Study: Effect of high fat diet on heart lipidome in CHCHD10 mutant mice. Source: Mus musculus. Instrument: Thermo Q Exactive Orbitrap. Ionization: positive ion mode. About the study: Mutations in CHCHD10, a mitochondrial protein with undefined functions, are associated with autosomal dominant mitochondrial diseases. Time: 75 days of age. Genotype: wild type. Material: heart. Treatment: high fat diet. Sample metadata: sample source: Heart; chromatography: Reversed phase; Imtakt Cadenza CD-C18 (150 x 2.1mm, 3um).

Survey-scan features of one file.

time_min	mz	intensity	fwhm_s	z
19.45	846.6353	7.8e5	8	-
19.45	690.5766	5.0e5	7	-
19.45	525.5803	2.9e5	10	-
19.47	694.5358	6.4e5	8	-
19.49	832.5228	4.5e6	12	1
19.49	720.5522	9.5e5	12	-
19.49	629.5492	9.2e5	10	-
19.49	550.6278	8.2e5	8	-
19.49	391.2837	7.8e5	8	-
19.49	579.5348	7.7e5	8	-
19.49	338.3415	4.7e5	7	-
19.51	732.5523	1.3e6	12	1
19.51	858.5982	9.0e5	6	-
19.51	524.5769	8.9e5	10	-
19.51	814.5376	7.5e5	5	-
19.51	833.5867	6.9e5	5	-
19.51	716.5950	6.2e5	7	-
19.51	742.6121	4.8e5	6	-
19.54	639.4954	4.1e6	7	1
19.54	960.7689	2.9e6	15	1
19.54	655.4692	2.7e6	6	1
19.54	708.5108	2.6e6	8	1
19.54	722.5285	1.5e6	3	-
19.54	685.4368	1.4e6	9	-
19.56	337.2730	3.1e6	9	1
19.56	676.5260	2.8e6	9	1
19.56	1169.7370	1.7e6	9	-
19.56	707.4895	1.6e6	6	-
19.56	721.5055	1.0e6	6	-
19.56	495.2320	7.7e5	5	-
19.58	611.5405	4.0e6	10	1
19.58	484.2823	1.8e6	6	-
19.58	502.2920	1.6e6	7	-
19.58	738.5827	8.3e5	8	-
19.60	1187.7505	5.1e6	10	1
19.60	781.5843	4.5e6	10	-
19.60	853.6797	1.6e6	6	-
19.60	753.6325	1.5e6	6	-
19.60	805.5917	1.2e6	9	-
19.60	392.2915	1.1e6	9	-
19.60	361.2732	1.1e6	7	-
19.60	918.6839	9.4e5	10	-
19.62	800.5535	4.3e6	13	1
19.62	826.6277	3.3e6	15	1
19.62	490.4255	3.2e6	10	1
19.62	607.3906	1.9e6	8	-
19.62	605.5502	5.7e5	25	-
19.64	789.7163	2.6e6	15	-
19.64	827.5741	2.6e6	24	-
19.66	773.5863	1.3e6	16	-
19.68	473.3984	3.8e6	13	1
19.68	758.6039	1.1e6	7	-
19.72	826.5713	5.3e6	16	-
19.72	742.6118	1.2e6	8	-
19.76	844.6051	2.1e6	9	-
19.76	705.5618	1.3e6	7	-
19.77	759.5797	2.7e6	14	-
19.77	890.6615	1.2e6	10	-
19.79	655.5653	2.3e6	8	-
19.79	780.6267	8.4e5	9	-
19.79	745.6202	6.9e5	10	-
19.81	820.5822	4.5e6	8	1
19.81	815.7135	1.7e6	9	-
19.81	656.5680	1.6e6	6	-
19.81	785.5908	1.1e6	36	-
19.83	818.5639	4.6e6	13	1
19.83	790.5759	3.0e6	8	1
19.83	823.6043	1.2e6	24	-
19.83	868.6062	8.9e5	12	-
19.83	806.6416	6.5e5	8	-
19.83	836.5458	5.5e5	9	-
19.83	633.5799	2.5e5	9	-
19.85	798.6354	3.6e6	10	1
19.85	641.5142	1.4e6	9	1
19.85	815.5720	1.4e6	8	-
19.85	872.6858	6.4e5	5	-
19.85	767.5169	4.6e5	8	-
19.87	660.5552	5.3e6	12	1
19.87	833.6502	2.8e6	16	1
19.87	872.6497	1.9e6	10	1
19.87	313.2732	1.4e6	9	-
19.87	643.5272	7.8e5	8	-
19.87	834.5387	7.6e5	8	-
19.87	392.2899	4.4e5	5	-
19.87	478.2925	4.3e5	7	-
19.89	916.7446	2.8e6	9	1
19.89	852.5857	2.8e6	13	1
19.89	534.5244	1.2e6	10	-
19.89	734.6041	9.9e5	9	1
19.89	587.5386	8.9e5	9	-
19.89	946.7686	3.7e5	7	-
19.91	559.5169	2.2e6	9	1
19.91	679.4699	1.8e6	9	-
19.91	667.5297	1.4e6	9	1
19.91	552.5351	1.1e6	10	1
19.91	772.5241	7.5e5	8	-
19.91	766.5107	6.9e5	8	-
19.91	282.2786	6.3e5	9	-
19.91	833.5868	5.8e5	8	-
19.91	385.2730	4.9e5	9	-
